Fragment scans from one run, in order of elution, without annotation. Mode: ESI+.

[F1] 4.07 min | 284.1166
(83.0538) 15; (86.0636) 100; (87.0657) 8; (91.0177) 4; (95.0399) 7; (107.0445) 17; (125.0872) 8; (132.0535) 74; (135.0718) 14; (149.0584) 8; (153.0128) 9; (197.0529) 8; (216.9249) 8; (219.9352) 6; (253.0075) 7; (253.0420) 8; (266.1039) 6; (278.9421) 7

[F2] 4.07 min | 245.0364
(83.0560) 12; (86.0603) 10; (98.0231) 29; (112.9537) 18; (118.9548) 14; (120.0341) 73; (125.0254) 19; (141.0526) 11; (152.9506) 11; (153.0103) 15; (154.0164) 49; (159.0380) 12; (162.9321) 18; (164.0491) 10; (170.0341) 11; (172.0462) 28; (181.0329) 19; (198.0097) 14; (198.0760) 16; (210.9323) 9; (221.0318) 17; (245.0397) 100

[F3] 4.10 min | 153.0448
(81.0038) 5; (109.0309) 4; (110.0158) 4; (111.0095) 3; (115.9571) 7; (123.0442) 19; (129.9833) 5; (135.0423) 27; (136.0202) 3; (139.9892) 7; (143.0050) 6; (153.0459) 100

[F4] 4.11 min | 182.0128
(76.9723) 35; (85.0451) 25; (98.0220) 23; (98.9470) 27; (123.0450) 34; (125.0502) 35; (127.0593) 27; (127.0751) 61; (130.0190) 24; (133.0157) 29; (138.0234) 25; (140.0164) 27; (151.0326) 42; (153.0397) 20; (153.0844) 100; (154.0843) 36; (155.0613) 98; (155.0968) 49; (159.9073) 54; (159.9993) 43; (164.0611) 28; (165.0419) 69

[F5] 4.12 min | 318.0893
(79.0239) 3; (83.0221) 3; (97.0213) 4; (107.0068) 3; (115.9572) 3; (120.0361) 100; (121.0362) 6; (131.0009) 4; (135.0648) 10; (141.0505) 3; (149.9997) 4; (165.9940) 5; (166.0255) 70; (167.0320) 4; (174.9302) 3; (183.0382) 4; (206.8531) 3; (258.9500) 3; (270.9075) 3; (282.9748) 3; (289.0041) 3; (291.9219) 3

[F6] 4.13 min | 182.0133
(83.0214) 17; (90.9016) 12; (99.0223) 15; (122.9972) 14; (127.0750) 37; (131.9209) 12; (135.0333) 12; (136.0658) 11; (138.0283) 11; (139.0342) 15; (141.9014) 15; (153.0475) 13; (153.0809) 23; (155.0630) 18; (156.0057) 14; (158.0001) 18; (159.0138) 25; (159.9051) 14; (163.0025) 11; (163.0273) 12; (168.9971) 16; (182.0151) 100

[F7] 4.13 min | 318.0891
(93.0386) 7; (94.9712) 4; (107.0085) 6; (116.0065) 5; (119.0249) 4; (120.0114) 7; (120.0359) 93; (121.0364) 6; (125.9793) 5; (131.0033) 6; (135.0383) 4; (135.0685) 12; (137.0266) 4; (139.9504) 4; (160.9550) 6; (166.0236) 100; (167.0286) 7; (173.0753) 5; (195.0445) 4; (214.9614) 4; (227.0120) 4; (272.0166) 4

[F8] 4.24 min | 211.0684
(82.0350) 1; (83.0543) 1; (86.0640) 11; (98.0218) 6; (98.0631) 1; (113.0290) 1; (114.0518) 4; (119.0461) 1; (130.9562) 1; (132.9116) 1; (138.0774) 3; (153.0106) 1; (154.0195) 6; (155.0925) 1; (156.0109) 1; (157.0847) 1; (166.0600) 1; (167.0444) 1; (183.0833) 6; (184.0758) 1; (187.0067) 1; (211.0682) 100

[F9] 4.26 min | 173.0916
(75.0180) 22; (81.0404) 7; (85.0705) 26; (87.0115) 9; (89.0270) 62; (95.0520) 14; (101.0245) 7; (103.0373) 52; (107.0409) 8; (121.0433) 5; (121.9750) 7; (136.9939) 6; (137.0828) 12; (139.0245) 8; (149.8867) 6; (153.0722) 22; (158.0312) 8; (159.2002) 7; (159.9994) 4; (173.0917) 100

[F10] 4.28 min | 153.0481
(110.0164) 6; (122.0245) 7; (123.0475) 14; (125.0630) 8; (128.9409) 6; (130.9552) 7; (135.0433) 42; (136.0300) 6; (147.9667) 7; (149.9611) 6; (153.0500) 100

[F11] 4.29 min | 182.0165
(97.0633) 11; (98.9336) 12; (122.0397) 20; (122.9964) 14; (124.9425) 13; (127.0065) 11; (127.0697) 15; (138.0069) 12; (138.0155) 17; (139.0359) 13; (150.9874) 15; (153.0842) 28; (155.0629) 47; (156.0079) 12; (158.9962) 13; (164.0115) 14; (166.9578) 10; (168.9972) 11; (171.9010) 15; (174.9569) 11; (176.9567) 14; (182.0136) 100

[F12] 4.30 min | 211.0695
(84.9278) 1; (86.0649) 12; (94.0331) 1; (98.0238) 9; (114.0471) 1; (125.9440) 2; (126.0351) 1; (126.9904) 1; (138.0790) 1; (139.0811) 4; (140.0953) 1; (151.0070) 1; (153.0121) 3; (153.0906) 1; (154.0193) 8; (155.0314) 1; (155.1022) 1; (165.0205) 1; (165.0789) 1; (167.0961) 1; (183.0840) 11; (211.0698) 100

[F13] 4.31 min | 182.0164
(85.0506) 7; (100.9082) 8; (110.0351) 10; (113.0317) 10; (114.0494) 7; (122.0397) 9; (123.0485) 17; (124.0667) 6; (127.0784) 7; (136.0273) 8; (136.0530) 7; (138.0139) 14; (140.9117) 10; (151.0371) 7; (152.0417) 7; (153.0858) 68; (154.9928) 8; (155.0642) 31; (155.0854) 6; (165.0082) 9; (168.9953) 9; (182.0158) 100

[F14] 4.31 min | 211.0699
(86.0657) 27; (86.9445) 2; (87.0678) 1; (98.0243) 6; (114.0512) 6; (123.0470) 1; (126.0008) 2; (137.0217) 1; (138.0775) 5; (140.0924) 1; (146.9768) 1; (153.0139) 2; (154.0195) 6; (155.0203) 2; (155.0991) 3; (156.0258) 1; (161.9456) 1; (183.0852) 5; (184.0850) 1; (193.0919) 1; (194.0498) 1; (211.0694) 100

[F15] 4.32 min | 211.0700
(81.0166) 1; (86.0651) 17; (95.0497) 1; (98.0256) 7; (110.0168) 1; (111.0239) 1; (111.9874) 1; (112.0373) 1; (114.0461) 2; (115.0547) 2; (129.9311) 1; (132.9614) 1; (138.0816) 2; (139.0731) 1; (148.0149) 1; (154.0190) 6; (155.0795) 1; (156.1038) 2; (182.9435) 1; (183.0866) 13; (184.0879) 2; (211.0701) 100

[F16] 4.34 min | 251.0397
(95.0515) 9; (103.0068) 11; (110.0289) 9; (143.0013) 7; (148.0121) 15; (155.9725) 14; (171.9093) 9; (182.9352) 9; (192.9268) 13; (197.0624) 9; (199.8896) 7; (208.0230) 7; (208.9573) 10; (217.0036) 7; (224.0876) 9; (228.0304) 9; (229.0389) 14; (235.0582) 9; (237.0303) 8; (240.0356) 10; (242.9706) 9; (251.0385) 100

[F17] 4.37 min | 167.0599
(84.9290) 60; (93.0347) 9; (119.9547) 10; (120.0390) 14; (120.9386) 6; (121.0442) 8; (125.0246) 7; (125.9418) 19; (126.0123) 7; (134.0103) 7; (134.0361) 6; (139.0363) 5; (139.0750) 34; (141.0387) 10; (143.9499) 16; (148.0269) 8; (149.9842) 6; (151.0318) 8; (153.0130) 7; (161.9511) 5; (165.0874) 9; (167.0593) 100

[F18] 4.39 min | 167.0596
(83.9384) 15; (84.0155) 12; (84.9287) 100; (95.0507) 12; (98.0226) 13; (99.0182) 10; (118.9442) 11; (119.0302) 14; (120.9386) 25; (121.0221) 13; (121.0350) 10; (124.0467) 11; (133.9086) 10; (135.0100) 13; (139.0215) 13; (139.0375) 13; (139.0729) 20; (143.9445) 45; (151.0360) 16; (151.8975) 19; (164.9462) 14; (167.0625) 33

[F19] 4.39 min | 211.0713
(86.0656) 10; (98.0246) 5; (111.0261) 1; (114.0531) 4; (121.0546) 1; (137.0261) 1; (138.0801) 5; (140.0991) 1; (148.0476) 1; (153.0070) 2; (154.0219) 6; (155.0252) 1; (155.1007) 5; (166.0650) 1; (167.0329) 1; (167.0909) 1; (169.0185) 1; (183.0840) 3; (184.0879) 2; (185.9439) 1; (194.0297) 1; (211.0711) 100

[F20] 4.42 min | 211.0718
(81.0293) 1; (84.9310) 1; (86.0649) 15; (94.0164) 1; (98.0245) 12; (99.0223) 1; (114.0501) 5; (115.0512) 1; (127.0437) 2; (138.0800) 6; (154.0198) 6; (155.1161) 2; (156.0247) 2; (165.9872) 2; (166.9702) 1; (167.9640) 1; (168.0924) 1; (173.0770) 1; (183.0862) 6; (184.9813) 1; (205.9572) 1; (211.0719) 100

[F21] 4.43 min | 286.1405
(83.0592) 7; (85.0725) 13; (86.0660) 95; (90.9429) 7; (102.9346) 9; (110.0341) 14; (116.0295) 7; (129.0706) 8; (132.0566) 100; (133.0636) 22; (138.0136) 7; (155.0882) 11; (168.0005) 8; (200.9882) 7; (203.9365) 7; (210.9935) 6; (211.0490) 12; (211.1201) 7; (222.9516) 5; (243.0402) 7; (244.0564) 14; (257.9793) 6

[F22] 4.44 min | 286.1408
(81.0392) 3; (86.0664) 64; (87.0681) 2; (95.0538) 2; (132.0565) 100; (133.0599) 10; (155.0901) 10; (286.1424) 6

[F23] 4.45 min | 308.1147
(116.9429) 12; (127.0699) 9; (151.0477) 6; (159.9148) 7; (164.0476) 8; (170.9601) 11; (194.0311) 6; (199.0014) 11; (204.7661) 10; (211.0689) 4; (220.0428) 7; (228.0711) 7; (229.0446) 8; (230.9908) 10; (270.1350) 7; (285.0033) 8; (289.0100) 12; (293.0078) 9; (294.9619) 10; (302.0581) 6; (306.1116) 6; (308.1154) 100

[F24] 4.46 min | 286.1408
(81.0394) 5; (85.0693) 4; (86.0649) 62; (87.0707) 11; (95.0508) 4; (132.0565) 100; (133.0606) 6; (137.0670) 2; (155.0907) 15; (240.1515) 6; (241.2901) 2; (243.0443) 2; (286.1417) 2

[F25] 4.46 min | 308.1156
(84.9283) 12; (113.0761) 10; (129.0230) 8; (176.9324) 9; (180.0105) 11; (180.9985) 10; (193.0715) 9; (199.9441) 15; (207.0342) 14; (211.0729) 19; (247.0345) 13; (251.1220) 10; (256.9692) 12; (262.0312) 10; (264.0577) 13; (267.0580) 11; (269.9325) 10; (285.0309) 10; (291.0182) 12; (302.9850) 17; (303.0196) 9; (308.1139) 100

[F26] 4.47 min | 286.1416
(84.9295) 9; (86.0669) 83; (87.0695) 12; (95.0543) 24; (103.0367) 16; (116.0290) 15; (125.0511) 10; (129.0591) 8; (132.0562) 100; (133.0600) 12; (137.0826) 10; (155.0912) 26; (175.0292) 10; (178.0698) 8; (197.0611) 12; (227.0241) 12; (236.0105) 10; (250.8540) 9; (276.0386) 9; (282.9007) 8; (284.1493) 9; (286.1387) 16

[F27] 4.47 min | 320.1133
(84.9330) 2; (85.0754) 3; (91.0210) 3; (93.0280) 2; (95.0540) 4; (103.0189) 2; (104.0137) 3; (120.0402) 100; (121.0412) 5; (149.0114) 4; (155.0909) 5; (166.0299) 83; (167.0338) 19; (174.9388) 2; (174.9899) 2; (182.9474) 3; (187.0153) 3; (274.1252) 2; (297.0225) 3; (298.9986) 3

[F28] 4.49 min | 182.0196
(109.0011) 9; (110.0567) 10; (121.0384) 11; (123.9236) 8; (125.0303) 10; (130.0147) 13; (140.0221) 12; (141.9055) 8; (147.0380) 10; (152.0490) 7; (153.0898) 45; (155.0651) 12; (162.1573) 6; (164.0087) 20; (182.0194) 100

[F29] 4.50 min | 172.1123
(83.0155) 9; (86.0690) 11; (130.0193) 8; (139.0102) 11; (148.9769) 11; (149.8826) 10; (149.9665) 12; (172.1114) 100

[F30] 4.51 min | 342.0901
(84.9303) 7; (110.0386) 7; (117.0347) 10; (164.9465) 8; (166.9707) 11; (181.0338) 11; (188.0132) 10; (217.0051) 11; (232.8871) 9; (233.9174) 9; (235.0079) 9; (254.9676) 8; (258.0508) 8; (277.0251) 10; (285.9592) 11; (314.0075) 8; (315.0005) 8; (324.9338) 9; (335.9581) 9; (338.9891) 21; (340.0793) 11; (342.0884) 100

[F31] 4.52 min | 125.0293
(82.0306) 6; (84.9276) 8; (97.0433) 16; (116.9334) 10; (125.0290) 100

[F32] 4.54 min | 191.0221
(116.0296) 3; (130.9568) 6; (134.9566) 5; (139.0083) 5; (146.0117) 4; (158.0015) 4; (166.9674) 4; (169.0096) 4; (180.9979) 4; (183.0882) 3; (189.0061) 22; (191.0210) 100

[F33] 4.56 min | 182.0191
(97.0445) 10; (118.0193) 9; (121.0394) 13; (126.0812) 10; (127.0700) 10; (135.0601) 9; (136.0297) 8; (138.0411) 10; (139.0387) 12; (141.9210) 13; (151.0390) 12; (153.0874) 30; (155.0656) 46; (156.0247) 9; (158.9198) 11; (160.0030) 9; (162.9789) 10; (163.0081) 24; (164.0154) 15; (167.9348) 10; (168.0233) 12; (182.0194) 100

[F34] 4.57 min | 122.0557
(105.0340) 100; (106.0057) 10

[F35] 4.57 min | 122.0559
(89.9875) 15; (96.9966) 12; (104.9955) 8; (105.0345) 100; (106.0347) 15; (122.0562) 53

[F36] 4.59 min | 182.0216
(90.9175) 20; (98.0565) 10; (99.0305) 9; (108.9229) 11; (124.9081) 13; (130.9556) 9; (134.0271) 13; (135.0488) 12; (140.0301) 10; (148.0091) 10; (150.0251) 10; (151.0352) 12; (151.9553) 17; (153.0885) 30; (154.0186) 10; (154.0921) 10; (155.0691) 10; (156.0471) 15; (161.0234) 14; (163.9953) 11; (164.0174) 16; (182.0222) 100

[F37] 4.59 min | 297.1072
(75.9972) 8; (95.0128) 9; (121.0469) 10; (129.9187) 11; (136.0565) 14; (136.9658) 10; (148.9627) 9; (159.9179) 7; (176.9529) 8; (184.8149) 8; (212.0078) 10; (238.0770) 13; (242.0152) 11; (243.0677) 13; (255.0746) 16; (256.9492) 9; (266.9163) 11; (277.1427) 9; (292.0033) 7; (297.1054) 100

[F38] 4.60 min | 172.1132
(83.0274) 6; (83.0565) 11; (84.9274) 4; (88.9166) 5; (97.0678) 9; (98.0647) 10; (99.0470) 5; (100.9548) 5; (111.0197) 5; (126.0520) 6; (132.8622) 5; (143.0710) 4; (144.8775) 4; (154.1111) 5; (157.0224) 6; (169.0034) 5; (172.1124) 100

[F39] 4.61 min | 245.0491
(103.0181) 8; (120.0411) 48; (142.9728) 11; (148.0251) 7; (153.0259) 8; (154.0231) 8; (155.0208) 13; (166.9646) 12; (172.0681) 6; (181.0530) 11; (197.0635) 9; (217.0537) 6; (219.0737) 4; (226.1010) 10; (228.0062) 4; (230.0752) 5; (233.0161) 9; (245.0482) 100

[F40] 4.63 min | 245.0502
(86.0676) 10; (98.0267) 17; (98.9550) 8; (102.0211) 10; (120.0404) 68; (125.0349) 11; (140.0984) 9; (147.0294) 9; (154.0240) 31; (158.0108) 10; (160.9363) 9; (167.0562) 12; (176.9146) 16; (185.0678) 15; (199.0498) 11; (211.0766) 8; (217.0637) 13; (218.0331) 10; (221.0772) 32; (234.0327) 9; (234.8731) 8; (245.0490) 100

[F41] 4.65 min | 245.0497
(86.0732) 10; (120.0403) 50; (121.0270) 8; (124.0470) 15; (128.0210) 7; (129.0605) 9; (154.0208) 5; (155.0273) 16; (165.0868) 9; (169.0167) 8; (181.0543) 9; (185.0659) 5; (197.0662) 7; (211.0940) 5; (217.0698) 11; (226.1103) 5; (232.0394) 10; (233.0219) 6; (243.0402) 9; (243.0762) 5; (243.2115) 9; (245.0512) 100

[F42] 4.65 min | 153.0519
(84.9297) 12; (96.9921) 4; (107.0238) 6; (109.0438) 9; (122.0435) 6; (123.0483) 22; (135.0482) 42; (137.1437) 5; (153.0533) 100

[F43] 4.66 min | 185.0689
(87.0732) 31; (101.0407) 21; (103.0426) 32; (104.9125) 25; (114.9131) 25; (132.9967) 24; (134.9144) 23; (139.0798) 32; (143.9490) 25; (144.9377) 26; (148.0362) 29; (154.0134) 45; (156.0743) 44; (157.0768) 24; (161.0150) 91; (162.9473) 22; (163.0648) 39; (166.1196) 28; (169.9752) 21; (170.0184) 50; (181.9211) 24; (185.0688) 100

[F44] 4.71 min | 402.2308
(81.0399) 4; (98.9490) 3; (104.0245) 3; (130.9552) 4; (133.0545) 3; (139.8437) 3; (164.9537) 3; (166.0018) 4; (175.9736) 4; (188.0503) 3; (194.8679) 3; (206.8651) 3; (211.0756) 4; (218.9750) 4; (223.1073) 3; (251.0591) 3; (260.8840) 3; (267.9417) 3; (283.1754) 87; (284.1679) 22; (300.9709) 5; (402.2293) 100

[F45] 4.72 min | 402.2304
(81.0437) 5; (85.0729) 7; (95.0540) 6; (98.9560) 5; (102.0555) 5; (212.0595) 5; (237.0450) 4; (249.0770) 5; (275.9874) 5; (283.1743) 100; (284.1773) 13; (293.1686) 5; (301.0002) 4; (314.8887) 4; (329.0839) 4; (333.2127) 5; (336.9639) 4; (338.4066) 4; (360.9962) 5; (370.6997) 5; (383.1145) 9; (402.2343) 100

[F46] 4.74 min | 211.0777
(81.0417) 1; (86.0683) 14; (97.0353) 1; (98.0303) 5; (114.0557) 5; (138.0833) 4; (147.0279) 1; (153.0211) 1; (154.0247) 6; (155.1062) 2; (156.0249) 1; (157.0264) 1; (161.0199) 1; (162.0511) 1; (168.1057) 1; (174.0424) 1; (183.0915) 3; (184.0740) 1; (184.0920) 1; (184.9649) 1; (185.1048) 1; (211.0770) 100

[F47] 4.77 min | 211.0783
(85.0131) 1; (86.0677) 13; (98.0266) 2; (109.0254) 1; (110.0620) 1; (114.0557) 4; (120.0478) 1; (129.0650) 1; (138.0850) 3; (139.0844) 1; (148.9653) 1; (154.0277) 4; (155.1049) 3; (164.0525) 1; (166.0670) 2; (167.9341) 1; (169.0518) 1; (183.0909) 3; (185.1270) 2; (185.9022) 1; (189.0227) 1; (211.0786) 100

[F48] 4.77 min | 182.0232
(79.0299) 6; (83.0591) 9; (120.0309) 8; (124.9148) 8; (127.0793) 13; (130.0268) 8; (135.0421) 7; (138.0212) 15; (138.0387) 8; (139.0388) 7; (142.0238) 8; (148.9976) 7; (153.0663) 9; (153.0907) 34; (154.9810) 6; (163.0322) 9; (164.0571) 8; (164.9313) 8; (165.0504) 8; (169.0056) 28; (176.9548) 8; (182.0255) 100

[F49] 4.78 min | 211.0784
(86.0683) 22; (87.0748) 2; (98.0305) 10; (98.0644) 2; (110.0306) 2; (111.9913) 2; (114.0585) 3; (127.0548) 2; (130.9606) 2; (138.0846) 7; (153.0172) 2; (153.9671) 2; (154.0273) 3; (155.1077) 2; (180.8595) 1; (183.0915) 6; (184.0941) 2; (185.1107) 3; (189.0217) 2; (192.0529) 2; (192.8493) 2; (211.0783) 100

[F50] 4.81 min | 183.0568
(82.0410) 22; (84.9332) 37; (86.0276) 16; (86.0702) 27; (92.9169) 18; (113.0267) 17; (136.0616) 34; (140.0285) 45; (147.0461) 22; (154.0857) 16; (154.1028) 39; (155.0732) 56; (156.0155) 37; (156.0860) 17; (159.9151) 26; (161.8887) 21; (161.9133) 20; (164.0174) 37; (175.0257) 22; (179.9585) 19; (180.9940) 28; (183.0558) 100

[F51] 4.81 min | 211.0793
(86.0700) 14; (87.0790) 1; (98.0290) 5; (99.0320) 1; (114.0576) 3; (134.9225) 1; (138.0857) 2; (143.9510) 1; (153.0186) 1; (153.0478) 1; (154.0266) 2; (155.0475) 1; (155.1127) 1; (156.0348) 1; (156.9992) 1; (168.0915) 1; (169.0410) 1; (171.8897) 1; (183.0915) 4; (185.1132) 2; (194.0354) 1; (211.0795) 100

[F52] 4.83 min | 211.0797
(81.9869) 1; (86.0699) 13; (88.9246) 1; (98.0298) 6; (99.0316) 2; (114.0557) 4; (126.0378) 1; (138.0106) 1; (138.0829) 5; (143.9532) 1; (154.0273) 7; (155.1067) 1; (161.0708) 1; (165.0291) 1; (166.0028) 1; (167.1030) 2; (168.9651) 1; (181.1107) 2; (183.0933) 4; (185.0628) 1; (194.9579) 1; (211.0796) 100

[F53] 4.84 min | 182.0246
(98.0684) 9; (99.0221) 6; (102.9583) 12; (109.0400) 7; (123.0526) 10; (125.0268) 8; (127.0840) 8; (130.9035) 10; (138.0141) 6; (139.0301) 8; (153.0001) 7; (153.0911) 7; (155.0719) 33; (155.1029) 9; (156.0203) 12; (161.0577) 7; (163.0362) 16; (164.0179) 18; (164.0453) 7; (166.0451) 9; (169.0133) 9; (182.0254) 100

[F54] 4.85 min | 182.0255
(99.0226) 10; (109.0424) 10; (112.0284) 12; (125.0305) 14; (127.0802) 26; (134.0143) 16; (136.0215) 12; (138.0477) 12; (140.0290) 10; (146.0126) 14; (149.0575) 10; (151.1573) 14; (153.0534) 15; (153.0884) 35; (154.0970) 15; (155.0708) 43; (159.9235) 10; (165.0538) 14; (167.9910) 13; (169.0081) 16; (178.0325) 14; (182.0275) 100

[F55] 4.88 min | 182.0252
(80.0226) 9; (81.0434) 7; (85.0482) 9; (86.0705) 8; (97.0341) 8; (97.0444) 10; (122.0519) 8; (124.0438) 9; (131.9333) 12; (135.0489) 10; (137.0238) 7; (137.9960) 10; (138.0309) 10; (145.0298) 8; (153.0929) 18; (155.0694) 35; (155.9339) 12; (159.9142) 10; (163.0714) 10; (164.0108) 8; (165.0518) 10; (182.0256) 100

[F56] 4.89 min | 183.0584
(86.0594) 25; (92.9234) 22; (97.0275) 16; (99.0300) 38; (110.0536) 20; (123.0114) 27; (123.0450) 22; (126.9247) 19; (128.9115) 25; (133.0069) 22; (133.9197) 22; (143.9536) 28; (155.0726) 60; (156.9233) 20; (160.0008) 30; (164.0199) 76; (165.0561) 27; (171.9986) 25; (183.0551) 100

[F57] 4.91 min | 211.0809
(86.0689) 11; (87.0770) 2; (98.0303) 8; (110.0261) 1; (114.0557) 9; (115.0581) 1; (126.0403) 1; (128.0517) 1; (136.0686) 1; (138.0866) 5; (148.9674) 2; (153.0178) 1; (154.0258) 9; (155.1099) 2; (166.0261) 1; (167.1033) 2; (168.9013) 1; (171.0523) 1; (183.0940) 3; (199.9147) 2; (205.9756) 1; (211.0819) 100

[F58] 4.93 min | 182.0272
(84.9344) 9; (95.0557) 8; (105.0005) 19; (114.0544) 10; (125.0336) 17; (127.0862) 10; (138.0200) 9; (140.0356) 11; (140.9085) 9; (141.9091) 17; (153.0590) 10; (153.0942) 43; (154.0632) 14; (155.0738) 9; (158.9266) 9; (159.9243) 12; (159.9981) 9; (165.0173) 12; (165.0526) 12; (168.0077) 9; (169.0088) 13; (182.0247) 100

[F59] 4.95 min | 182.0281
(86.0710) 6; (110.0375) 7; (113.0398) 6; (123.0431) 8; (133.0355) 8; (136.0573) 7; (136.0742) 8; (137.0403) 6; (138.0356) 9; (141.0296) 9; (141.9164) 9; (146.9393) 9; (147.0100) 8; (153.0906) 13; (155.1103) 6; (164.0201) 21; (165.0223) 8; (165.0521) 7; (166.9893) 6; (169.0077) 6; (176.9705) 7; (182.0276) 100

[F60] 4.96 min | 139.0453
(78.9991) 4; (83.0258) 4; (96.0499) 4; (98.9472) 3; (109.0447) 11; (121.0416) 14; (122.0158) 3; (122.0419) 3; (139.0459) 100

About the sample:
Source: Escherichia coli
Acquired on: maXis 4G
Preparation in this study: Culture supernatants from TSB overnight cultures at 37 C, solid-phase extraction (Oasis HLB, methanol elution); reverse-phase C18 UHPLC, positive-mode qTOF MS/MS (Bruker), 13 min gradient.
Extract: solid-phase extraction, methanol eluate
Medium: tryptic soy broth
Material: culture supernatant
Dataset: AMG Bloom Attack
Tags: bacteria, cultures, bloom
Accession: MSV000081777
